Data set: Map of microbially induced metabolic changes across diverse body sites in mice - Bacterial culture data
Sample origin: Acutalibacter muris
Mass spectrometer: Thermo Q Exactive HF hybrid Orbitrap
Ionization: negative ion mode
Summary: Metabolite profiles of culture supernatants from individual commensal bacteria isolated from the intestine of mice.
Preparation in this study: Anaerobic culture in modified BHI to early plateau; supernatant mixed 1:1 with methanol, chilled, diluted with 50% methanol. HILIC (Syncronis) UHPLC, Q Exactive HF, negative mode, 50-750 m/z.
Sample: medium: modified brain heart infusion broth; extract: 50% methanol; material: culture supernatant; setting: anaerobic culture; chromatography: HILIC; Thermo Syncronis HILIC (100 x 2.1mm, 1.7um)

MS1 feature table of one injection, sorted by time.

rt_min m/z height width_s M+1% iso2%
0.06 100.914 2.1e4 4 - -
0.07 100.926 1.3e4 6 - -
0.15 100.926 1.6e4 8 - -
0.19 146.927 2.1e4 11 - -
0.27 100.914 2.1e4 10 - -
0.27 100.952 1.6e4 10 - -
0.30 100.926 1.5e4 7 - -
0.38 100.914 2.0e4 18 - -
0.38 100.926 1.5e4 3 - -
0.41 100.926 1.7e4 10 - -
0.43 100.952 1.9e4 9 - -
0.44 100.914 2.2e4 8 - -
0.45 117.924 2.8e4 24 - -
0.49 374.243 8.1e4 2 - -
0.49 100.953 1.9e4 5 - -
0.52 239.128 3.6e4 3 - -
0.52 295.735 3.3e4 26 - -
0.52 355.156 1.3e4 2 - -
0.53 297.732 3.8e4 26 15 52
0.55 223.027 9.8e4 3 - -
0.55 167.836 6.9e4 3 - -
0.55 169.833 6.4e4 3 - -
0.55 100.914 4.1e4 4 - -
0.55 311.221 3.9e4 2 - -
0.55 180.066 3.9e4 2 - -
0.55 115.897 3.3e4 4 - -
0.55 115.943 3.0e4 14 - -
0.55 169.834 2.7e4 3 - -
0.55 171.831 2.5e4 4 - -
0.55 115.944 2.0e4 23 - -
0.55 144.955 1.7e4 14 - -
0.55 171.830 1.5e4 4 - -
0.57 173.925 1.1e5 8 - -
0.57 163.897 3.7e4 8 - -
0.57 117.924 3.5e4 10 - -
0.57 129.936 3.1e4 6 - -
0.57 119.907 3.0e4 4 - -
0.57 92.928 2.9e4 2 - -
0.57 498.787 2.7e4 4 - -
0.57 141.001 2.5e4 7 - -
0.57 164.071 2.5e4 5 - -
0.57 212.936 2.1e4 5 - -
0.57 137.891 1.5e4 16 - -
0.57 136.892 1.3e4 13 - -
0.57 165.894 1.2e4 8 - -
0.57 504.775 1.1e4 3 - -
0.58 194.923 1.1e5 3 - -
0.58 100.926 1.0e5 5 5 -
0.58 498.782 8.5e4 4 - -
0.58 502.777 7.9e4 4 - -
0.58 171.946 7.9e4 5 - -
0.58 235.925 7.1e4 4 - -
0.58 131.071 6.8e4 3 - -
0.58 101.941 5.8e4 4 - -
0.58 138.019 5.1e4 3 - -
0.58 145.930 4.8e4 4 - -
0.58 97.931 4.8e4 5 - -
0.58 189.920 4.1e4 5 - -
0.58 102.948 3.7e4 4 - -
0.58 529.800 3.6e4 3 - -
0.58 102.933 3.5e4 3 - -
0.58 190.949 3.4e4 3 - -
0.58 260.915 3.4e4 4 - -
0.58 83.930 3.1e4 4 - -
0.58 330.103 3.0e4 5 - -
0.58 136.894 2.9e4 4 - -
0.58 201.956 2.9e4 4 - -
0.58 541.784 2.4e4 3 - -
0.58 188.949 2.2e4 5 - -
0.58 340.858 2.1e4 2 - -
0.58 84.990 2.1e4 4 - -
0.58 108.935 2.1e4 6 - -
0.58 87.008 1.9e4 5 - -
0.58 243.967 1.8e4 4 - -
0.58 184.934 1.8e4 5 - -
0.58 148.938 1.5e4 2 - -
0.58 338.857 1.4e4 2 - -
0.58 496.786 1.4e4 5 - -
0.58 150.916 1.3e4 3 - -
0.58 138.889 1.3e4 5 - -
0.58 188.932 1.3e4 4 - -
0.58 202.907 1.2e4 10 - -
0.58 174.925 1.2e4 8 - -
0.58 142.050 1.1e4 11 - -
0.58 196.921 1.1e4 3 - -
0.58 185.949 1.0e4 4 - -
0.59 68.014 9.8e4 11 - -
0.59 128.959 6.2e4 5 - -
0.59 157.011 5.4e4 5 - -
0.59 158.081 3.1e4 10 - -
0.59 102.956 2.7e4 5 - -
0.59 116.035 2.0e4 5 - -
0.59 136.051 1.8e4 9 - -
0.59 111.019 1.6e4 5 - -
0.59 144.066 1.5e4 6 - -
0.59 180.899 1.4e4 6 - -
0.59 299.917 1.3e4 6 - -
0.59 270.941 1.2e4 5 - -
0.59 179.891 1.1e4 4 - -
0.60 246.846 2.9e4 9 - -
0.60 215.867 1.2e4 7 - -
0.62 205.839 5.4e4 8 - -
0.62 207.836 5.3e4 8 - -
0.62 244.849 2.8e4 5 - -
0.62 125.873 1.7e4 9 - -
0.62 209.833 1.6e4 8 - -
0.63 156.012 2.1e4 5 - -
0.63 271.833 1.5e4 6 - -
0.63 269.836 1.4e4 5 - -
0.63 261.774 1.1e4 10 - -
0.63 263.771 1.1e4 9 - -
0.64 297.732 7.1e4 5 - -
0.64 295.734 4.8e4 5 - -
0.64 299.729 3.3e4 5 15 23
0.64 291.784 3.0e4 7 13 102
0.64 100.926 2.7e4 6 - -
0.64 131.944 2.5e4 8 - -
0.65 230.868 4.1e4 5 - -
0.65 298.855 1.1e4 3 - -
0.67 180.102 9.4e4 2 - -
0.67 166.050 6.5e4 4 - -
0.67 431.182 5.0e4 3 - -
0.67 159.011 2.4e4 2 - -
0.67 310.840 1.9e4 8 - -
0.67 123.008 1.9e4 4 - -
0.68 195.113 5.7e4 4 - -
0.68 141.019 4.0e4 3 - -
0.68 228.123 3.7e4 2 - -
0.68 194.923 3.6e4 2 - -
0.68 90.933 3.5e4 2 - -
0.68 148.918 3.3e4 3 - -
0.68 156.102 2.1e4 3 - -
0.68 159.065 1.2e4 3 - -
0.69 200.092 1.0e5 3 - -
0.69 192.928 9.1e4 3 - -
0.69 146.923 8.8e4 2 - -
0.69 135.894 5.9e4 13 - -
0.69 100.926 5.8e4 3 - -
0.69 152.035 5.4e4 3 - -
0.69 157.011 4.3e4 3 - -
0.69 110.035 4.2e4 4 - -
0.69 225.016 4.1e4 3 - -
0.69 84.009 3.7e4 3 - -
0.69 328.808 3.6e4 7 - -
0.69 200.128 3.2e4 3 - -
0.69 102.956 2.9e4 4 - -
0.69 132.900 2.5e4 15 - -
0.69 139.944 2.5e4 4 - -
0.69 145.930 2.4e4 3 - -
0.69 84.990 2.4e4 3 - -
0.69 184.934 1.8e4 3 - -
0.69 180.066 1.8e4 4 - -
0.69 191.019 1.8e4 4 - -
0.69 178.050 1.5e4 4 - -
0.69 150.889 1.4e4 4 - -
0.69 212.910 1.3e4 4 - -
0.69 88.988 1.2e4 5 - -
0.69 169.863 1.2e4 4 - -
0.69 149.024 1.2e4 3 - -
0.69 173.895 1.1e4 4 - -
0.69 133.014 1.1e4 4 - -
0.69 179.891 1.1e4 5 - -
0.69 92.928 1.0e4 3 - -
0.70 201.801 9.5e4 8 - -
0.70 187.097 9.0e4 3 - -
0.70 182.988 8.4e4 4 - -
0.70 73.970 6.2e4 4 - -
0.70 329.232 6.0e4 4 22 -
0.70 313.835 5.4e4 7 - -
0.70 100.914 4.5e4 3 - -
0.70 145.050 3.9e4 3 - -
0.70 213.888 3.9e4 4 - -
0.70 151.039 3.9e4 4 - -
0.70 193.815 3.8e4 8 - -
0.70 126.928 3.3e4 2 - -
0.70 141.020 3.1e4 2 - -
0.70 160.841 3.0e4 4 - -
0.70 170.045 2.8e4 4 - -
0.70 229.097 2.6e4 3 - -
0.70 162.838 2.5e4 4 - -
0.70 228.993 2.3e4 4 - -
0.70 128.928 2.1e4 4 - -
0.70 215.885 1.7e4 8 - -
0.70 181.097 1.6e4 2 - -
0.70 257.818 1.5e4 4 - -
0.70 202.881 1.5e4 4 - -
0.70 299.917 1.3e4 4 - -
0.70 386.170 1.2e4 3 - -
0.70 327.216 1.2e4 4 - -
0.71 153.868 6.3e4 11 - -
0.71 543.779 6.0e4 3 - -
0.71 155.865 3.6e4 12 - -
0.71 100.952 3.6e4 6 11 -
0.71 139.001 3.2e4 4 - -
0.71 255.790 3.2e4 4 - -
0.71 121.004 3.1e4 4 - -
0.71 146.927 2.7e4 7 - -
0.71 243.065 2.5e4 2 - -
0.71 115.897 2.4e4 5 - -
0.71 141.923 2.2e4 4 - -
0.71 330.103 1.9e4 5 - -
0.71 280.951 1.8e4 3 - -
0.71 144.890 1.8e4 6 - -
0.71 269.787 1.7e4 4 - -
0.71 255.821 1.6e4 4 - -
0.71 355.714 1.3e4 2 - -
0.71 271.784 1.1e4 3 - -
0.73 194.905 9.7e4 3 - -
0.73 235.819 9.4e4 4 - -
0.73 198.863 7.4e4 5 - -
0.73 61.988 6.3e4 2 - -
0.73 232.931 5.8e4 9 12 -
0.73 253.793 4.7e4 4 - -
0.73 245.847 4.7e4 4 - -
0.73 199.850 4.6e4 14 - -
0.73 273.901 4.3e4 4 - -
0.73 232.824 4.1e4 4 - -
0.73 202.856 3.6e4 4 - -
0.73 205.914 3.4e4 3 - -
0.73 118.926 3.2e4 3 - -
0.73 334.743 2.7e4 3 - -
0.73 237.816 2.7e4 4 - -
0.73 193.929 2.5e4 4 - -
0.73 242.853 2.0e4 4 - -
0.73 100.926 1.7e4 3 - -
0.73 300.783 1.6e4 4 27 -
0.73 307.879 1.6e4 5 - -
0.73 219.832 1.5e4 3 - -
0.73 188.941 1.5e4 8 - -
0.73 218.816 1.4e4 4 - -
0.73 218.824 1.4e4 4 - -
0.73 353.717 1.4e4 3 - -
0.73 220.813 1.3e4 5 - -
0.73 263.821 1.2e4 3 - -
0.74 130.944 1.0e5 4 - -
0.74 157.900 9.9e4 5 15 -
0.74 114.934 9.6e4 8 - -
0.74 303.988 8.4e4 3 - -
0.74 94.004 7.1e4 8 - -
0.74 269.044 6.8e4 5 - -
0.74 169.904 3.5e4 4 - -
0.74 229.936 2.6e4 8 - -
0.74 176.874 2.4e4 5 - -
0.74 180.890 1.7e4 4 - -
0.74 390.868 1.5e4 6 20 -
0.74 331.855 1.2e4 5 - -
0.74 106.986 1.1e4 3 - -
0.75 399.699 3.9e4 6 43 12
0.75 140.931 1.8e4 4 - -
0.75 257.855 1.4e4 5 - -
0.76 226.829 4.8e4 5 - -
0.76 417.702 1.2e4 5 - -
0.76 157.870 1.2e4 3 - -
0.78 316.777 6.5e4 6 27 6
0.78 275.832 4.7e4 5 - -
0.78 273.977 4.6e4 4 10 -
0.78 416.702 2.6e4 5 - -
0.78 328.777 1.2e4 5 27 -
0.79 183.897 5.7e4 5 - -
0.79 137.904 2.5e4 5 - -
0.79 277.830 2.5e4 5 - -
0.79 299.775 2.4e4 7 28 -
0.79 185.895 2.3e4 5 - -
0.79 154.980 2.1e4 4 - -
0.79 185.894 1.7e4 5 - -
0.79 214.858 1.6e4 6 - -
0.79 206.903 1.5e4 5 - -
0.79 256.845 1.1e4 5 - -
0.80 217.853 3.5e4 6 - -
0.80 231.032 1.7e4 3 - -
0.80 100.926 1.2e4 5 - -
0.81 244.003 1.0e5 3 - -
0.81 224.802 9.7e4 4 - -
0.81 178.880 8.7e4 4 3 43
0.81 61.988 8.3e4 6 - -
0.81 108.935 7.3e4 5 - -
0.81 318.736 6.7e4 6 - -
0.81 249.807 6.1e4 4 - -
0.81 157.871 5.7e4 4 - -
0.81 157.870 3.9e4 4 - -
0.81 121.913 3.8e4 2 - -
0.81 110.933 3.5e4 5 - -
0.81 151.947 3.4e4 4 - -
0.81 215.001 3.4e4 3 - -
0.81 226.801 3.4e4 5 - -
0.81 190.841 2.3e4 3 - -
0.81 93.009 2.1e4 5 - -
0.81 234.831 2.0e4 2 - -
0.81 152.925 1.9e4 4 - -
0.81 136.862 1.9e4 5 - -
0.81 123.911 1.8e4 2 - -
0.81 57.975 1.8e4 6 - -
0.81 294.829 1.8e4 9 - -
0.81 226.799 1.8e4 5 - -
0.81 98.906 1.7e4 3 - -
0.81 161.913 1.6e4 5 - -
0.81 245.003 1.1e4 2 - -
0.81 228.797 1.1e4 5 - -
0.81 159.886 1.1e4 2 - -
0.81 200.850 1.1e4 13 - -
0.83 217.016 9.3e4 2 - -
0.83 138.019 4.7e4 3 - -
0.83 315.769 3.0e4 5 - -
0.83 415.694 1.8e4 10 - -
0.83 125.035 1.5e4 4 - -
0.83 215.845 1.5e4 3 - -
0.83 293.174 1.4e4 2 - -
0.84 131.071 7.5e4 3 - -
0.84 100.926 6.1e4 11 - -
0.84 189.920 5.7e4 3 - -
0.84 299.160 3.8e4 2 - -
0.84 468.999 3.6e4 2 - -
0.84 105.001 2.8e4 2 - -
0.84 187.097 2.5e4 3 - -
0.84 313.175 1.8e4 2 - -
0.84 136.051 1.8e4 4 - -
0.84 106.041 1.6e4 4 - -
0.84 83.930 1.6e4 10 - -
0.84 178.050 1.3e4 9 - -
0.85 138.055 6.1e4 3 - -
0.85 127.039 4.8e4 3 - -
0.85 117.055 4.6e4 3 - -
0.85 329.232 4.6e4 9 19 -
0.85 214.107 3.3e4 2 - -
0.85 101.941 3.2e4 9 - -
0.85 97.931 2.7e4 11 - -
0.85 124.040 2.4e4 4 - -
0.85 145.930 2.3e4 9 - -
0.85 173.081 1.8e4 4 - -
0.85 146.927 1.7e4 6 - -
0.85 118.924 1.7e4 13 - -
0.85 101.924 1.4e4 10 - -
0.85 228.853 1.3e4 8 - -
0.87 145.050 9.2e4 5 - -
0.87 83.025 7.7e4 8 - -
0.87 125.024 6.1e4 3 - -
0.87 110.024 3.7e4 5 - -
0.87 162.055 3.0e4 6 - -
0.89 140.035 5.8e4 7 - -
0.89 122.024 3.2e4 3 - -
0.89 146.927 2.3e4 7 - -
0.89 110.035 2.1e4 11 - -
0.89 184.061 1.5e4 6 - -
0.89 241.028 1.4e4 5 - -
0.90 214.086 2.1e4 4 - -
0.90 289.972 2.0e4 4 - -
0.90 153.030 1.3e4 5 - -
0.92 109.029 8.5e4 4 - -
0.92 323.097 3.2e4 3 - -
0.92 187.097 3.0e4 3 - -
0.92 153.019 2.7e4 4 - -
0.92 345.079 2.5e4 3 - -
0.92 245.006 2.2e4 3 - -
0.92 305.967 2.2e4 3 - -
0.92 114.019 2.1e4 5 - -
0.92 323.882 2.1e4 3 - -
0.92 321.885 2.0e4 3 - -
0.92 328.956 1.9e4 4 - -
0.92 261.977 1.4e4 3 - -
0.92 219.003 1.3e4 3 - -
0.92 279.943 1.2e4 4 - -
0.92 428.881 1.1e4 3 - -
0.93 84.009 3.3e4 6 - -
0.93 157.011 3.1e4 5 - -
0.93 157.967 2.6e4 4 - -
0.93 195.811 2.3e4 8 - -
0.93 87.008 1.8e4 11 - -
0.93 139.944 1.3e4 10 - -
0.94 183.933 9.0e4 6 - -
0.94 128.035 8.1e4 7 4 -
0.94 190.927 7.8e4 11 - -
0.94 146.938 6.3e4 11 - -
0.94 202.964 4.7e4 3 - -
0.94 171.027 3.6e4 3 - -
0.94 128.959 3.3e4 11 - -
0.94 197.045 3.2e4 4 - -
0.94 500.782 2.4e4 10 - -
0.94 185.962 2.2e4 5 - -
0.94 268.079 2.1e4 3 - -
0.94 309.144 2.1e4 5 - -
0.94 300.016 1.9e4 3 - -
0.94 283.074 1.6e4 3 - -
0.94 246.846 1.5e4 5 - -
0.94 157.930 1.2e4 4 - -
0.94 360.933 1.1e4 3 - -
0.95 200.128 8.9e4 4 8 -
0.95 163.039 7.2e4 5 7 -
0.95 131.034 6.5e4 4 - -
0.95 201.801 3.7e4 9 - -
0.95 295.734 3.2e4 6 13 -
0.95 100.952 2.7e4 8 - -
0.95 318.206 2.7e4 5 20 -
0.95 193.815 2.0e4 8 - -
0.95 172.079 1.5e4 5 - -
0.95 235.925 1.4e4 11 - -
0.95 269.787 1.1e4 10 - -
0.95 543.779 1.1e4 8 - -
0.97 297.732 4.5e4 6 10 43
0.97 233.048 4.3e4 5 10 -
0.97 253.792 2.9e4 7 - -
